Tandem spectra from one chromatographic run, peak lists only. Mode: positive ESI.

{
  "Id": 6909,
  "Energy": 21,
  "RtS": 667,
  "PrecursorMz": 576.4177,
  "peak_mz": [88.1121, 102.1277, 151.0034, 328.7650, 576.4161],
  "int": [100, 90, 22, 30, 45]
}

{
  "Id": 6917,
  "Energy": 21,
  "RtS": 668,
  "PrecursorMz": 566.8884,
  "peak_mz": [66.0473, 69.9469, 158.9639, 163.8654, 281.2950, 282.2790, 282.2975, 283.2827, 293.7574, 299.3058, 300.3093, 310.3099, 310.3305, 311.3131, 328.3422, 541.2489],
  "int": [27, 23, 66, 28, 39, 52, 35, 70, 25, 57, 91, 57, 37, 100, 42, 27]
}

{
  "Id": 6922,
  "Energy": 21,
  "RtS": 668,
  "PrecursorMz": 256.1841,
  "peak_mz": [88.0756, 125.1074, 194.0092, 256.1840],
  "int": [1, 1, 5, 100]
}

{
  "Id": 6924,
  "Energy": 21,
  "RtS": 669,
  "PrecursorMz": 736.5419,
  "peak_mz": [92.0157, 153.0768, 155.8530, 287.3130, 300.1472, 318.9428, 495.2675, 551.3264, 561.7733, 607.3906, 663.4522, 696.3065, 736.5422],
  "int": [3, 2, 3, 3, 3, 2, 5, 10, 3, 10, 12, 2, 100]
}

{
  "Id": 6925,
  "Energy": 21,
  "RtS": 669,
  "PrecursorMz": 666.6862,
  "peak_mz": [95.0934, 102.1277, 168.9308, 528.2843, 534.4575, 554.3391, 565.5667, 610.4007, 666.6849],
  "int": [6, 100, 5, 7, 5, 8, 22, 6, 17]
}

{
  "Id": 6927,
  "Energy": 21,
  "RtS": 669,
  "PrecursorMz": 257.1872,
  "peak_mz": [74.0945, 88.0756, 125.9575, 195.0130, 247.9429, 257.1875],
  "int": [1, 1, 1, 3, 1, 100]
}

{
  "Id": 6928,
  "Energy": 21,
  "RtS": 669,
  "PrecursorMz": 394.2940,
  "peak_mz": [61.0351, 64.9774, 149.0234, 190.2446, 199.9978, 200.0578, 209.1176, 322.8277, 350.7576],
  "int": [43, 50, 74, 39, 34, 47, 100, 44, 48]
}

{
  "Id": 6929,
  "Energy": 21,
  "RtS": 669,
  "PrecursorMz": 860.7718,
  "peak_mz": [97.8842, 98.9998, 244.2119, 280.3155, 388.8209, 398.2241, 427.4504, 439.3214, 511.1363, 554.0855, 810.8965, 860.7678],
  "int": [25, 26, 26, 29, 30, 27, 28, 27, 26, 28, 28, 100]
}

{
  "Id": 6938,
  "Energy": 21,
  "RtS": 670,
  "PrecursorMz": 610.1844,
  "peak_mz": [74.0965, 81.9958, 93.9252, 253.7355, 299.0618, 308.0575, 355.0695, 415.0338, 465.0061, 478.7016, 495.9791, 537.5340, 610.1837],
  "int": [9, 9, 9, 8, 11, 9, 59, 8, 8, 9, 10, 15, 100]
}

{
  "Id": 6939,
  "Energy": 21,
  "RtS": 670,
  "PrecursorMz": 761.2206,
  "peak_mz": [80.9479, 158.9641, 184.0734, 761.2234],
  "int": [5, 6, 100, 27]
}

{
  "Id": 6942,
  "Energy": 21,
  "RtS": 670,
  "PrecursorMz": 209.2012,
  "peak_mz": [149.0233, 167.0341, 209.2011],
  "int": [4, 1, 100]
}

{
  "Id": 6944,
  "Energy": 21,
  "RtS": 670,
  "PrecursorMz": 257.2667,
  "peak_mz": [72.9794, 92.0797, 117.1385, 118.8607, 195.0126, 228.0982, 257.2668],
  "int": [1, 1, 1, 1, 3, 1, 100]
}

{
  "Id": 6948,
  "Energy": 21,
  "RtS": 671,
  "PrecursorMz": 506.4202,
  "peak_mz": [111.1213, 111.9781, 116.1070, 157.0748, 203.0011, 203.8436, 222.8301, 324.8753, 444.7653, 471.3748],
  "int": [61, 55, 100, 53, 58, 57, 65, 60, 56, 68]
}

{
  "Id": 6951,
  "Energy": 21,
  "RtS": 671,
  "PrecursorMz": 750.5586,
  "peak_mz": [88.1120, 750.5584],
  "int": [100, 59]
}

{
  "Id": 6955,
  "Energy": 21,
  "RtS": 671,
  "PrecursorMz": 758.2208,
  "peak_mz": [94.8647, 129.8596, 149.0448, 184.0733, 221.0844, 225.0430, 239.0948, 281.0513, 299.0615, 341.0176, 355.0699, 359.0287, 415.0384, 429.0880, 503.1060, 516.8567, 726.0138, 738.9132, 758.2209],
  "int": [2, 3, 7, 15, 9, 4, 8, 16, 23, 6, 14, 14, 15, 14, 13, 2, 3, 3, 100]
}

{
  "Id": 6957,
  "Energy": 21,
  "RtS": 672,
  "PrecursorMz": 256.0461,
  "peak_mz": [88.0758, 125.1073, 194.0092, 256.0460],
  "int": [9, 9, 60, 100]
}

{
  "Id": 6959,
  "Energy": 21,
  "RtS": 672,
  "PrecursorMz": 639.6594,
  "peak_mz": [102.1276, 103.1310, 296.0199, 329.6999, 332.0251, 587.7003, 639.6585],
  "int": [100, 17, 12, 13, 11, 16, 27]
}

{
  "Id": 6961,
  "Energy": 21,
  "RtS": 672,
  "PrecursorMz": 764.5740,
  "peak_mz": [102.1277, 764.5739],
  "int": [100, 36]
}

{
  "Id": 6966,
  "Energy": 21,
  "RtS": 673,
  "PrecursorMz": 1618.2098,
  "peak_mz": [151.0294, 152.9214, 243.4656, 251.2207, 483.4894, 539.7508, 690.2535, 757.6729, 776.1374, 922.5267, 1197.8241],
  "int": [72, 84, 80, 78, 78, 100, 82, 82, 80, 72, 87]
}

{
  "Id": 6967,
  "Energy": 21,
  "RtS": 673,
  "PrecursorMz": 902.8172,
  "peak_mz": [100.9201, 102.1276, 184.0729, 365.7094, 486.0594, 530.3414],
  "int": [15, 100, 36, 14, 14, 16]
}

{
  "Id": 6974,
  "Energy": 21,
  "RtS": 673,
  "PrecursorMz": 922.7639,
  "peak_mz": [103.9044, 113.0308, 197.0804, 327.8658, 406.7775, 922.7642],
  "int": [1, 2, 3, 1, 2, 100]
}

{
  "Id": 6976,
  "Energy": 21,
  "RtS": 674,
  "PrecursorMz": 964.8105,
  "peak_mz": [102.1277, 103.1311],
  "int": [100, 9]
}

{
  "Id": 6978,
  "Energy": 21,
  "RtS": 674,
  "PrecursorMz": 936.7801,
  "peak_mz": [98.0572, 179.8826, 283.2417, 616.6705, 736.0599, 805.3807, 899.4180, 936.7805],
  "int": [3, 3, 3, 3, 4, 3, 3, 100]
}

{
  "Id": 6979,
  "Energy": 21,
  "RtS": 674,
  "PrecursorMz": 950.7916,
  "peak_mz": [110.9790, 140.1364, 178.0829, 209.1660, 243.1973, 245.0907, 370.0585, 383.7807, 633.6160, 747.4246, 950.7975],
  "int": [4, 4, 4, 4, 3, 4, 4, 4, 4, 4, 100]
}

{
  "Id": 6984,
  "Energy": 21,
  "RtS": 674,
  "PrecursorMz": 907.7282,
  "peak_mz": [138.0969, 776.6291, 907.7279],
  "int": [3, 3, 100]
}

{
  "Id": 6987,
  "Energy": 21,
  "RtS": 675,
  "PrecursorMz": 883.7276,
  "peak_mz": [103.0156, 197.0813, 198.0845, 202.0656, 327.3107, 657.7737, 866.7080, 883.7350],
  "int": [32, 100, 66, 49, 30, 36, 51, 66]
}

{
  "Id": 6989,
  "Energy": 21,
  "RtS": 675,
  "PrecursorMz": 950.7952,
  "peak_mz": [101.0518, 102.1277, 178.0849, 184.0735, 773.2267],
  "int": [34, 100, 37, 77, 31]
}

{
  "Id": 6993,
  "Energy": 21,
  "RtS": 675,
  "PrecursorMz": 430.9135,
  "peak_mz": [60.0808, 64.9775, 158.9640, 311.2954, 430.9158],
  "int": [9, 10, 100, 4, 19]
}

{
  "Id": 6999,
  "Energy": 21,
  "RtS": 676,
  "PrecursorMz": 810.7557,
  "peak_mz": [126.1232, 133.1267, 184.0736, 211.0703, 318.0309, 364.0267, 424.0679, 521.7101, 603.4143, 810.7523],
  "int": [7, 7, 9, 6, 7, 7, 7, 6, 7, 100]
}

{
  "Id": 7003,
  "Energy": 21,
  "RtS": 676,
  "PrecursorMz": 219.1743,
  "peak_mz": [69.0461, 83.9111, 111.0980, 183.0214, 219.1741],
  "int": [2, 2, 2, 2, 100]
}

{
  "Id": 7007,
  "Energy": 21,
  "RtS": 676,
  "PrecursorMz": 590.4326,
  "peak_mz": [64.9773, 74.0067, 102.1275, 424.1213, 506.7899, 590.4296],
  "int": [19, 18, 100, 17, 17, 30]
}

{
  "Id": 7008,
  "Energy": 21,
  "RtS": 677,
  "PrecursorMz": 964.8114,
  "peak_mz": [102.1278, 103.1311, 112.1424, 203.0849, 283.1368, 617.3633],
  "int": [100, 30, 18, 99, 16, 18]
}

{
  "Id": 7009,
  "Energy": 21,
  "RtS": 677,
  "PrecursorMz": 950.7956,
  "peak_mz": [101.6568, 104.3618, 112.6171, 162.2052, 179.2356, 184.0733, 191.7087, 201.3426, 234.6132, 237.3292, 246.5811, 709.6543],
  "int": [61, 53, 59, 62, 63, 100, 63, 52, 51, 55, 56, 62]
}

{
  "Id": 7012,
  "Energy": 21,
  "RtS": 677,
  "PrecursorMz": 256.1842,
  "peak_mz": [88.0757, 125.1073, 194.0093, 256.1841],
  "int": [1, 1, 5, 100]
}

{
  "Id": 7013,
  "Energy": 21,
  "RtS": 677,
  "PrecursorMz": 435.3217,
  "peak_mz": [58.9016, 74.0623, 118.0450, 124.8551, 202.0656, 266.3300, 435.3256],
  "int": [30, 31, 31, 32, 55, 30, 100]
}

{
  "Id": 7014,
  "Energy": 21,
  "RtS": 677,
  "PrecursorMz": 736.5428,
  "peak_mz": [100.9097, 112.0615, 134.0116, 149.9308, 165.0535, 251.9041, 551.3262, 607.3916, 663.4532, 736.5417],
  "int": [2, 3, 2, 2, 3, 2, 10, 12, 19, 100]
}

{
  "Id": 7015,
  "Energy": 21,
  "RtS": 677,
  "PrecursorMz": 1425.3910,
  "peak_mz": [149.0446, 221.0841, 222.0850, 225.0425, 239.0953, 281.0507, 282.0510, 285.0095, 295.1029, 299.0616, 301.0587, 341.0177, 355.0700, 356.0697, 357.0672, 359.0284, 360.0288, 415.0361, 429.0900, 430.0909, 1409.3641, 1425.3936],
  "int": [46, 84, 14, 43, 40, 46, 13, 19, 19, 64, 15, 25, 100, 36, 16, 35, 20, 16, 34, 21, 14, 13]
}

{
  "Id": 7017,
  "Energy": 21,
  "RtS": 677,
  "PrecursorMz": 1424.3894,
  "peak_mz": [149.0452, 167.0560, 184.2186, 221.0845, 225.0431, 239.0944, 281.0502, 295.1027, 299.0620, 341.0176, 355.0693, 359.0275, 364.3496, 415.0358, 429.0879, 503.1063, 661.3342, 751.0460, 1407.3528, 1424.3898],
  "int": [11, 3, 3, 19, 10, 9, 12, 5, 16, 7, 23, 11, 2, 9, 12, 2, 2, 2, 4, 100]
}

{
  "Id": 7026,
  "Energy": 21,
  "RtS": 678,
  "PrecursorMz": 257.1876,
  "peak_mz": [71.0522, 124.1494, 126.1462, 150.1926, 195.0129, 203.1434, 217.0560, 257.1875],
  "int": [1, 1, 1, 1, 2, 1, 1, 100]
}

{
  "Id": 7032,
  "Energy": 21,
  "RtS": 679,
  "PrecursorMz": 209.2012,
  "peak_mz": [149.0232, 167.0340, 209.2010],
  "int": [5, 1, 100]
}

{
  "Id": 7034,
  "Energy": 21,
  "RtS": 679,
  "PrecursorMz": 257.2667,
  "peak_mz": [69.0698, 86.0733, 143.9193, 158.1773, 195.0128, 196.0056, 257.2670],
  "int": [1, 1, 1, 1, 2, 1, 100]
}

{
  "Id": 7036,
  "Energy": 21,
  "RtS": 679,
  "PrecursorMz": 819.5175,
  "peak_mz": [156.1746, 157.8152, 329.8524, 332.2697, 397.6897, 434.1754, 534.5921, 549.4852, 550.4908, 579.3846],
  "int": [41, 39, 40, 38, 33, 34, 38, 100, 92, 39]
}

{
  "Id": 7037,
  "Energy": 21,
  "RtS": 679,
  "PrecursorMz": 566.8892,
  "peak_mz": [71.0757, 110.9360, 158.9641, 166.8023, 216.1017, 281.2951, 282.2791, 282.2986, 283.2832, 284.7998, 300.3095, 309.3271, 310.3108, 310.3307, 311.3138, 327.3374, 328.3410, 366.3397, 419.2383, 430.9127, 453.5553, 549.3320],
  "int": [29, 33, 100, 25, 26, 29, 58, 52, 51, 25, 78, 39, 80, 38, 84, 75, 43, 26, 28, 67, 27, 26]
}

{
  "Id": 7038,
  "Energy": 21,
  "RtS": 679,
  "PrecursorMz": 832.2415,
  "peak_mz": [127.1355, 158.9645, 204.8986, 221.0850, 239.0948, 281.0508, 299.0622, 355.0701, 415.0365, 421.3034, 429.0911, 496.7389, 561.4855, 689.9766, 832.2392],
  "int": [5, 6, 5, 7, 6, 10, 13, 45, 9, 6, 7, 5, 10, 5, 100]
}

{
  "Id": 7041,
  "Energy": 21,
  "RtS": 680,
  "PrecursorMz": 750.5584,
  "peak_mz": [88.1121, 750.5585],
  "int": [100, 67]
}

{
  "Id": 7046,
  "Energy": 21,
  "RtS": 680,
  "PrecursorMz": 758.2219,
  "peak_mz": [97.0818, 125.0871, 149.0449, 184.0732, 221.0850, 225.0433, 239.0948, 274.0315, 281.0516, 285.0085, 295.1036, 299.0616, 341.0190, 355.0699, 359.0281, 415.0359, 428.7199, 429.0886, 503.1059, 525.0889, 691.8597, 758.2214],
  "int": [3, 3, 10, 19, 6, 5, 7, 3, 19, 3, 4, 34, 7, 11, 14, 15, 3, 12, 11, 3, 3, 100]
}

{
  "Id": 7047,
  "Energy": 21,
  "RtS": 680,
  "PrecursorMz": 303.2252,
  "peak_mz": [77.9519, 88.1122, 102.1277, 183.9315],
  "int": [7, 16, 100, 8]
}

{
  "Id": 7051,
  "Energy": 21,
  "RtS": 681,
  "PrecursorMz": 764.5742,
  "peak_mz": [102.1276, 764.5740],
  "int": [100, 37]
}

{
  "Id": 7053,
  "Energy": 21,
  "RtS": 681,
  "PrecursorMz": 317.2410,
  "peak_mz": [56.9787, 102.1277, 122.1533, 174.9223, 179.8389, 304.3583],
  "int": [11, 100, 9, 11, 11, 10]
}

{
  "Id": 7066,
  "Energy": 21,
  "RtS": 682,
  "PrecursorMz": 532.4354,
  "peak_mz": [57.0090, 77.0130, 104.1211, 142.1228, 152.1079, 201.1848, 257.7665],
  "int": [35, 41, 32, 100, 37, 38, 36]
}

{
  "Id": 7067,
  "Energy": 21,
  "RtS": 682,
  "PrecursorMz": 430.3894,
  "peak_mz": [60.0808, 64.9775, 140.9987, 158.9640, 430.3883],
  "int": [8, 10, 4, 100, 4]
}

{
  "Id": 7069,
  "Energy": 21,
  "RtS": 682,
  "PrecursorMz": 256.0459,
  "peak_mz": [88.0757, 125.1072, 194.0092, 256.0460],
  "int": [9, 7, 68, 100]
}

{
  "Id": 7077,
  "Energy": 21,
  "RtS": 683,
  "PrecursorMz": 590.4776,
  "peak_mz": [94.9641, 102.1277, 192.1440],
  "int": [17, 100, 19]
}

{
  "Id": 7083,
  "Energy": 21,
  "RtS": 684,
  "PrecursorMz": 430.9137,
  "peak_mz": [60.0809, 64.9775, 98.9844, 158.9640, 311.2947, 430.9130],
  "int": [11, 10, 5, 100, 5, 18]
}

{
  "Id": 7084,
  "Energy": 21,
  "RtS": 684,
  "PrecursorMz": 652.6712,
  "peak_mz": [88.1121, 208.0228, 228.2022, 379.9137, 444.6866, 461.0749, 565.5616, 593.5953, 652.6740],
  "int": [100, 10, 9, 13, 9, 10, 16, 12, 42]
}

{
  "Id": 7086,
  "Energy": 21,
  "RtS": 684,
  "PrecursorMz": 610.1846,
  "peak_mz": [110.0969, 126.9641, 228.9070, 229.8768, 299.0622, 355.0701, 380.4415, 465.0174, 497.2718, 523.3478, 537.5370, 610.1813],
  "int": [13, 11, 14, 12, 15, 94, 13, 13, 15, 16, 25, 100]
}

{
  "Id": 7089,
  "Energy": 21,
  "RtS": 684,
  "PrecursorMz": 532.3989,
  "peak_mz": [64.9776, 93.8589, 121.9102, 123.9415, 142.1225, 174.1693, 175.1940, 202.0658, 240.1617],
  "int": [20, 20, 23, 22, 100, 18, 25, 39, 21]
}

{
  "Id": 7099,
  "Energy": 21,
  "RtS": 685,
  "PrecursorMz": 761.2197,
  "peak_mz": [158.9636, 184.0733, 300.0644, 352.8984, 761.2203],
  "int": [4, 100, 5, 5, 35]
}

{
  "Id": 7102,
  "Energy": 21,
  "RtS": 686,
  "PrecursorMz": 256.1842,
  "peak_mz": [88.0756, 194.0092, 256.1840],
  "int": [1, 5, 100]
}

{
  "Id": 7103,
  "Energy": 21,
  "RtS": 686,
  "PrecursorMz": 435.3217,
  "peak_mz": [107.8825, 141.9801, 203.0854, 435.3243],
  "int": [19, 21, 100, 77]
}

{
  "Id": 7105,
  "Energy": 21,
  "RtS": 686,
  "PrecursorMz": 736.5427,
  "peak_mz": [85.8804, 205.0338, 273.8234, 288.1972, 352.0964, 427.1204, 495.2642, 551.3265, 607.3889, 663.4526, 736.5424],
  "int": [3, 2, 3, 3, 3, 3, 5, 9, 9, 15, 100]
}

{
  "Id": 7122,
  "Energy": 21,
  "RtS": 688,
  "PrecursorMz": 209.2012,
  "peak_mz": [149.0233, 167.0338, 209.2010],
  "int": [4, 1, 100]
}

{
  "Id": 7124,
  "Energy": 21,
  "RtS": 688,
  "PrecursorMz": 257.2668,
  "peak_mz": [62.8900, 91.1115, 119.0649, 195.0125, 196.0052, 257.2668],
  "int": [1, 1, 1, 2, 1, 100]
}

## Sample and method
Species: Homo sapiens; human cytomegalovirus
Instrument: Thermo Orbitrap Exploris 240
Material: cultured primary fibroblast cells
Dose: 100 ug/mL
Time: 72 hours post infection
Strain: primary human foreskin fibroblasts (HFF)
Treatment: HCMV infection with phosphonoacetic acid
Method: positive mode, reversed phase C18
Dataset: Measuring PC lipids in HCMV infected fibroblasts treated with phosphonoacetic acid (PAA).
